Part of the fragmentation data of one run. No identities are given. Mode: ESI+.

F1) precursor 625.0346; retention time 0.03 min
strong (>30%): 622.0291
medium (5-30%): 540.0062 623.0324
weak (<5%): 393.9713 455.9873 475.9940 477.9894 558.0168

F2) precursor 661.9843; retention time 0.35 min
strong (>30%): 158.9678 216.9256 226.9549
medium (5-30%): 80.9548 90.9817 191.0815 206.8970 218.9228 219.0850 232.8998 242.9277 294.9390 342.8708 352.9009 362.9258 420.8879 422.8828 622.0281

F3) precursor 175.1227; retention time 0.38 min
strong (>30%): 70.0712 130.1022
medium (5-30%): 116.0761 158.0947
weak (<5%): 97.0814 112.0949 131.1028

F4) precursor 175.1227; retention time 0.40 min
strong (>30%): 70.0715 130.1024
medium (5-30%): 71.0737 116.0753 158.0967 175.1219
weak (<5%): 72.0868 98.0656 112.0910

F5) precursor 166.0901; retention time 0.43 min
strong (>30%): 103.0591 120.0853
medium (5-30%): 91.0592 93.0751 104.0623 105.0496 121.0883
weak (<5%): 77.0445 79.0595 95.0543 107.0536 118.0694

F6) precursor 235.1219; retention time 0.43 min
strong (>30%): 110.0760 235.1223
medium (5-30%): 70.0719 82.0578 162.1063 207.1273 217.1115
weak (<5%): 83.0650 84.0864 93.0503 111.0798 121.0445 137.0754 138.0706 149.0738 154.0767 166.0639 218.0966

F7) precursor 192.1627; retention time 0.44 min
strong (>30%): 98.1018 156.1422 174.1530
medium (5-30%): 70.0717 81.0759 96.0862 99.1016 107.0538 110.0772 114.0960 116.1126 125.0776 135.0495 192.1635

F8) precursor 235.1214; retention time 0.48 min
strong (>30%): 110.0759 235.1218
medium (5-30%): 82.0592 83.0656 86.1017 111.0795 162.1049 166.0676 176.0702 207.1255 217.1120
weak (<5%): 70.0692 81.0499 93.0492 121.0445 146.0649 154.0778 155.0863

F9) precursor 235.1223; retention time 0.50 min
strong (>30%): 110.0759 235.1233
medium (5-30%): 70.0715 82.0590 93.0497 111.0796 149.0750 154.0767 162.1075 166.0636 207.1299 217.1147
weak (<5%): 81.0503 83.0637 86.1017 98.0626 116.0763 137.0735

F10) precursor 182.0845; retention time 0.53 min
strong (>30%): 91.0593 95.0547 110.0756 119.0530 123.0479 136.0803
medium (5-30%): 83.0658 92.0629 93.0508 105.0488 107.0527 118.0694 118.9471 121.0689 147.0454
weak (<5%): 97.9737 124.0525 137.0827

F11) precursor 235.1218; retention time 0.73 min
strong (>30%): 110.0757 235.1218
medium (5-30%): 82.0582 83.0659 93.0504 154.0787 162.1075 207.1288 217.1125
weak (<5%): 70.0717 81.0510 86.1000 111.0785 121.0429 137.0767 138.0704 149.0773 166.0629

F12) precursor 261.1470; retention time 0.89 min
strong (>30%): 86.1016
medium (5-30%): 84.0503 84.0865 87.1068 102.0600 110.0751 130.0532 132.1058 148.0643 156.0808
weak (<5%): 136.0806

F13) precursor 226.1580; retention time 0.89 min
strong (>30%): 70.0724 84.0857 125.0750 154.0785 209.1322
medium (5-30%): 86.1019 98.0639 110.0736 112.0799 120.0850 126.0788 129.1089 130.0891 136.1150 181.1041 181.1387 210.1351 226.1586

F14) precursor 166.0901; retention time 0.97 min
strong (>30%): 103.0590 120.0851
medium (5-30%): 91.0595 93.0751 104.0623 105.0496 121.0883
weak (<5%): 77.0445 79.0599 95.0540 107.0538 119.0767

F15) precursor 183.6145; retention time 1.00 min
strong (>30%): 110.0760
medium (5-30%): 83.0657 86.1024 91.0603 93.0497 111.0796 136.0806
weak (<5%): 70.0714 82.0582 95.0546 97.9736 116.0750 119.0530 123.0476

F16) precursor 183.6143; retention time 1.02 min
strong (>30%): 110.0758
medium (5-30%): 83.0654 86.1014 91.0592 93.0495 95.0556 111.0764 123.0481 136.0794
weak (<5%): 70.0710 82.0575 94.0526 97.9743 107.0535 113.9676 118.9466 119.0532 141.9620

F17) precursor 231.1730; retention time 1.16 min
strong (>30%): 86.1017
medium (5-30%): 69.0765 70.0715 110.0761 118.0916
weak (<5%): 87.1036

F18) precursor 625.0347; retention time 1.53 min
strong (>30%): 622.0289
medium (5-30%): 540.0065 623.0322
weak (<5%): 475.9933 477.9898 558.0166

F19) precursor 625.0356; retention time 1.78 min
strong (>30%): 622.0291
medium (5-30%): 540.0065 623.0318
weak (<5%): 393.9723 475.9943 477.9907 558.0171

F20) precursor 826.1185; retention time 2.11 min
strong (>30%): 622.0292
medium (5-30%): 188.0730 189.0807 205.1008 623.0264
weak (<5%): 206.1053 644.0118

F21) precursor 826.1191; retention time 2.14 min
strong (>30%): 188.0747 622.0292
medium (5-30%): 205.0993 623.0339
weak (<5%): 188.0471 621.9271 624.0299 644.0091

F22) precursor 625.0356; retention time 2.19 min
strong (>30%): 622.0291
medium (5-30%): 540.0067 623.0321
weak (<5%): 475.9951 477.9904 558.0175

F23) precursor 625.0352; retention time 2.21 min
strong (>30%): 622.0294
medium (5-30%): 540.0069 623.0324
weak (<5%): 393.9718 475.9933 477.9902 558.0165

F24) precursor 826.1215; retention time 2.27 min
strong (>30%): 622.0297
medium (5-30%): 188.0734 205.0997 623.0305
weak (<5%): 189.0773 206.1012 624.0374

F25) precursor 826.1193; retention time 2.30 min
strong (>30%): 622.0298
medium (5-30%): 188.0742 205.1004 623.0325
weak (<5%): 146.0636 189.0761 206.1061

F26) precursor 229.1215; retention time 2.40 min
strong (>30%): 72.0870 84.0499
medium (5-30%): 86.1016 113.0403 116.0752 118.0883 138.0965 181.0987 183.1171

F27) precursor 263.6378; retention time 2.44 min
strong (>30%): 84.0494 110.0758
medium (5-30%): 70.0722 86.1023 95.0651 111.0805 120.0854 129.1060 130.0899 136.0789 141.0684 143.1237 147.1155 154.0770 157.1374 195.0804 227.1165 244.1684

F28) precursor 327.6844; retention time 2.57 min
strong (>30%): 84.0860 110.0762 227.1172
medium (5-30%): 70.0713 86.1029 111.0767 116.0753 129.1076 185.1686 187.0761 209.1055 315.1680
weak (<5%): 141.1129

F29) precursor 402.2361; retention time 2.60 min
strong (>30%): 72.0867 86.1013 129.1065 133.0652 171.1160
medium (5-30%): 115.9641 130.1084 133.9765 134.0706 140.0724 143.1227 157.1004 215.1069 232.1308 270.1870
weak (<5%): 110.0756

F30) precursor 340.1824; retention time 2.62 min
strong (>30%): 110.0761 155.0971 266.1272 323.1476
medium (5-30%): 70.0708 86.1022 130.0547 147.0812 221.1061 227.1053 244.1332 248.1185 249.1010 260.1187 287.1303 288.1132 305.1391 306.1262

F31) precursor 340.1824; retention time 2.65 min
strong (>30%): 110.0759 155.0968 266.1267 323.1478
medium (5-30%): 70.0714 86.1012 130.0538 147.0805 180.0796 186.0901 221.1070 227.1045 244.1333 248.1159 249.1019 271.0793 288.1116 305.1353

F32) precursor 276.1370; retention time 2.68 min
strong (>30%): 120.0856
medium (5-30%): 84.0497 103.0585 110.0744 121.0877 186.0950 231.1160
weak (<5%): 91.0603 111.0806 188.0751 203.1196 232.1202 259.1166

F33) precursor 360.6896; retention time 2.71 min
strong (>30%): 110.0757 116.0748 129.1065
medium (5-30%): 70.0715 84.0504 84.0861 86.1018 156.0784 166.0657 176.1205 181.0647 221.1428 223.1570 226.1208 235.1230 251.1515 253.1318 333.0544

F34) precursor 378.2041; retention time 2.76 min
strong (>30%): 136.0798
medium (5-30%): 116.0757 137.0831 235.1462
weak (<5%): 70.0714 72.0865 110.0747 221.1058 236.1492 263.1405 271.0786

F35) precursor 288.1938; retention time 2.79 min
strong (>30%): 86.1016 129.1071 143.1221
medium (5-30%): 69.0758 70.0723 72.0864 84.0878 87.1056 116.0752 118.0895 120.0854 171.1187 175.1105
weak (<5%): 110.0757 156.0822 167.1250

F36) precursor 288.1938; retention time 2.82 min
strong (>30%): 86.1017
medium (5-30%): 72.0864 84.0869 116.0753 118.0906 129.1061 143.1223 171.1178 175.1121
weak (<5%): 69.0771 70.0707 87.1038 110.0778 119.0965 120.0847 130.1059 176.1160 215.1406

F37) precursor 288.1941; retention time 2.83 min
strong (>30%): 86.1018 129.1063
medium (5-30%): 69.0758 70.0713 72.0873 87.1049 116.0752 118.0902 143.1223 171.1145 175.1104
weak (<5%): 84.0852 110.0764 130.1078 157.1005 215.1435

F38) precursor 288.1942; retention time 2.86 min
strong (>30%): 86.1017
medium (5-30%): 69.0758 72.0874 87.1051 118.0904 129.1064 171.1160 175.1116
weak (<5%): 70.0718 110.0764 130.1085 143.1217

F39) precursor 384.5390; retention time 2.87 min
strong (>30%): 70.0713 110.0758 155.0948 259.1380 266.1271 363.1800
medium (5-30%): 84.0497 86.1022 101.0758 127.0908 183.1528 207.1263 215.1413 217.1213 235.1212 237.1298 249.1008 315.1566

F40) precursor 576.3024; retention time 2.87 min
strong (>30%): 217.1218 266.1270 314.1729 363.1799
medium (5-30%): 70.0712 110.0754 155.0971 218.1243 235.1225 259.1378 315.1715 331.1623 419.7205 420.2228 428.2159 500.2363 573.3152 576.3015

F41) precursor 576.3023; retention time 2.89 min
strong (>30%): 217.1219 266.1282 314.1731 363.1800
medium (5-30%): 70.0714 101.0749 110.0755 155.0959 183.1521 218.1254 235.1212 245.1323 259.1378 315.1685 419.7211 428.2151 500.2364 573.3129

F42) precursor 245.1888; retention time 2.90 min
strong (>30%): 84.0495 86.1021
medium (5-30%): 69.0766 70.0719 84.0867 91.0603 120.0851 124.1147 130.0699 176.0275 197.1307 227.0899
weak (<5%): 85.0544 103.0600 110.0772

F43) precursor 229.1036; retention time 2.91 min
strong (>30%): 125.0749 181.1006 212.0393
medium (5-30%): 70.0724 84.0497 126.0782 153.1061 158.0308 158.1016 182.1019
weak (<5%): 84.0860 108.0489 143.0766 154.1103 168.0842 183.1006 184.0476 186.0605

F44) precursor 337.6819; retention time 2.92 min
strong (>30%): 70.0715 72.0867 130.0537 136.0796 143.1220 147.0804 233.1310 244.1324
medium (5-30%): 84.0502 115.0908 129.1076 144.1259 171.1165 227.1052 234.1332 245.1350 261.1260
weak (<5%): 148.0836

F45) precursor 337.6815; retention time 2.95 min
strong (>30%): 70.0713 130.0546 136.0800 143.1216 147.0800 233.1310 244.1322
medium (5-30%): 72.0864 84.0498 115.0907 144.1250 148.0817 171.1172 227.1059 234.1348 245.1343 261.1261
weak (<5%): 129.1069

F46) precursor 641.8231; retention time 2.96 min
strong (>30%): 217.1221 314.1729
medium (5-30%): 70.0715 226.1214 235.1219 244.1326 269.1098 315.1765 363.1779 366.1747 380.1724 380.6807 397.1677 472.2409 485.2388 485.7445 631.2840 641.8273

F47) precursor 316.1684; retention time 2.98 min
strong (>30%): 200.1536 272.1379
medium (5-30%): 70.0713 112.0910 115.0916 141.1066 142.0890 157.1112 183.1274 185.0973 195.0802 213.0904 227.1172 229.1579 255.1120 273.1409
weak (<5%): 130.0533 140.0865

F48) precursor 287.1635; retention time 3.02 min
strong (>30%): 70.0717 112.0907 116.0749 127.0912 169.1127 186.1387 214.1325
medium (5-30%): 110.0755 113.0753 120.0848 152.0833 154.1014 155.0860 156.0840 157.1130 197.1063 215.1370 217.1347

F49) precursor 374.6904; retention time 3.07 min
strong (>30%): 147.1169 167.0852 185.0959 217.1367 244.1685
medium (5-30%): 70.0713 84.0498 102.0597 104.0573 120.0852 122.0642 129.1066 130.0903 140.0747 226.1583 233.0987 245.1315 245.1704

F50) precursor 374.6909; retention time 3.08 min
strong (>30%): 70.0713 147.1165 167.0852 185.0956 217.1363 244.1683
medium (5-30%): 84.0499 84.0859 102.0601 104.0575 120.0853 122.0642 129.1063 130.0903 226.1581 233.0986 245.1319 245.1709

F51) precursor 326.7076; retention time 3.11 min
strong (>30%): 70.0715 72.0869 86.1017 130.0541 147.0805 169.1374 185.1686 213.1625 227.1055 244.1317
medium (5-30%): 84.0500 170.1404 183.1524 186.1717 197.1315 211.1473 245.1358 310.2152

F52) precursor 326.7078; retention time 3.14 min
strong (>30%): 70.0714 72.0870 86.1017 130.0546 147.0806 169.1373 185.1688 244.1321
medium (5-30%): 84.0497 170.1406 183.1528 197.1315 211.1468 213.1635 227.1054 245.1341 282.2213 310.2148

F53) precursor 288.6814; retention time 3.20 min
strong (>30%): 110.0759 178.1376 223.1585
medium (5-30%): 70.0713 86.1016 111.0779 116.0752 138.0702 224.1619 251.1527
weak (<5%): 93.0497 95.0654 155.0965 179.1404 181.1111 183.1531 206.1321 252.1552

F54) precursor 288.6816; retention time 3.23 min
strong (>30%): 110.0757 178.1374 223.1584
medium (5-30%): 70.0714 86.1017 111.0787 116.0750 224.1611 251.1529
weak (<5%): 83.0656 93.0502 95.0649 138.0700 155.0967 179.1402 181.1120 206.1326

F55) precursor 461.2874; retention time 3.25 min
strong (>30%): 70.0713 223.1585 229.1582 263.1422 360.1939
medium (5-30%): 72.0875 110.0759 126.0595 157.1013 169.1370 178.1381 183.1543 197.1303 205.1038 230.1604 251.1537 264.1450 361.1985

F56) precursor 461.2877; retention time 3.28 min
strong (>30%): 169.1374 263.1419 360.1938
medium (5-30%): 70.0712 86.1021 110.0756 116.0754 126.0587 183.1532 195.1150 197.1315 205.1028 217.1356 223.1570 229.1570 251.1490 264.1442 361.1969

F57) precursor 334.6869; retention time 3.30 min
strong (>30%): 70.0718 86.1017 156.1066 167.0850 184.1098 201.1270 212.1057 229.1585
medium (5-30%): 84.0870 110.0757 120.0851 125.0743 141.1071 166.0905 183.1525 195.0808 239.1423 309.1482

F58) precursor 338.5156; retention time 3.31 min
strong (>30%): 110.0759 244.1691
medium (5-30%): 70.0717 84.0861 86.1023 111.0790 116.0741 120.0845 129.1074 130.0903 147.1169 155.0959 175.1048 217.1358 239.1183 240.1357 266.1632 313.1952

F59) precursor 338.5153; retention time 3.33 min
strong (>30%): 110.0762 244.1674
medium (5-30%): 70.0714 84.0858 86.1026 93.0488 111.0783 116.0753 120.0851 129.1069 130.0900 147.1170 168.1184 217.1372 239.1155 248.1528 266.1630 313.1925

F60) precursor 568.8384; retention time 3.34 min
strong (>30%): 226.1216 230.1165 468.2456
medium (5-30%): 70.0716 129.1069 133.0648 198.1267 213.0903 231.1192 339.2048 469.2483
weak (<5%): 86.1021 115.0904 227.1245 243.1383 340.2058 440.2487 553.3369

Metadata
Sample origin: Staphylococcus aureus
Acquired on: maXis
Study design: Untargeted metabolomics of Staphylococcus aureus grown in cation-adjusted Mueller-Hinton broth (CA-MHB) as part of an antimicrobial resistance metabolomics project.
Preparation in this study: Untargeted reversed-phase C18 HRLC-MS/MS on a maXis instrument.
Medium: CA-MHB
Method: RP-C18 untargeted HRLC-MS/MS, maXis
Dataset: UCSD U01 iARM Set01 COM01 CA-MHB Metabolomics Untargeted RP-C18
